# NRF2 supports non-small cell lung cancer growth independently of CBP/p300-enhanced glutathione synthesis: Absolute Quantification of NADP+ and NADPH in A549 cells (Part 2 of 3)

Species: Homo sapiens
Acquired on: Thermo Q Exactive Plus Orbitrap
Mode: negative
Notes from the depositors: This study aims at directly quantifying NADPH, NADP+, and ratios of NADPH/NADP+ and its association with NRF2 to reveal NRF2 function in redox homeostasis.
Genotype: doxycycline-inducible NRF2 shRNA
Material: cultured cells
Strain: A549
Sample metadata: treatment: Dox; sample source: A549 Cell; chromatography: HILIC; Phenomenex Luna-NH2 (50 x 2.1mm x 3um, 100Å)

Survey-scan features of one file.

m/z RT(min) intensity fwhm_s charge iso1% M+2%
141.017 2.90 4.2e7 3 1 4 -
154.948 2.90 1.5e7 3 - - -
61.989 2.91 2.8e6 4 - - -
141.017 2.96 4.2e7 3 - - -
127.002 2.96 3.2e6 3 - - -
61.018 2.96 2.4e6 6 - - -
60.017 2.96 2.2e6 1 1 4 -
154.948 2.97 1.8e7 3 1 0 -
61.989 2.97 2.6e6 4 - - -
61.018 2.99 2.1e6 1 - - -
174.041 3.01 3.3e6 2 - - -
141.017 3.02 4.1e7 4 - - -
61.989 3.02 2.4e6 3 - - -
61.018 3.02 2.3e6 2 - - -
172.958 3.03 1.2e7 62 1 0 1
154.948 3.03 1.7e7 4 1 0 -
210.029 3.03 3.4e6 3 1 4 -
232.979 3.03 2.8e6 58 - - -
78.959 3.03 2.5e6 2 - - -
127.002 3.04 3.2e6 4 - - -
174.041 3.06 3.7e7 2 - - -
133.015 3.06 5.9e6 2 - - -
174.041 3.08 6.2e7 2 1 9 1
172.088 3.08 9.4e6 20 - - -
141.017 3.08 4.1e7 9 - - -
127.002 3.08 3.2e6 3 - - -
606.076 3.09 3.6e6 3 1 19 5
115.004 3.09 2.0e6 2 - - -
161.046 3.10 2.6e6 3 1 6 1
60.017 3.11 2.7e6 9 1 3 -
147.030 3.11 2.1e6 2 1 5 -
115.004 3.11 6.3e6 2 - - -
133.015 3.13 1.2e8 2 1 5 1
117.020 3.13 5.2e6 3 1 5 1
115.004 3.14 8.3e6 2 1 5 1
71.014 3.14 2.7e6 4 1 3 -
565.049 3.14 3.8e6 3 1 17 4
60.017 3.14 2.6e6 11 - - -
154.948 3.17 1.5e7 5 1 0 -
129.020 3.18 2.6e6 8 1 6 1
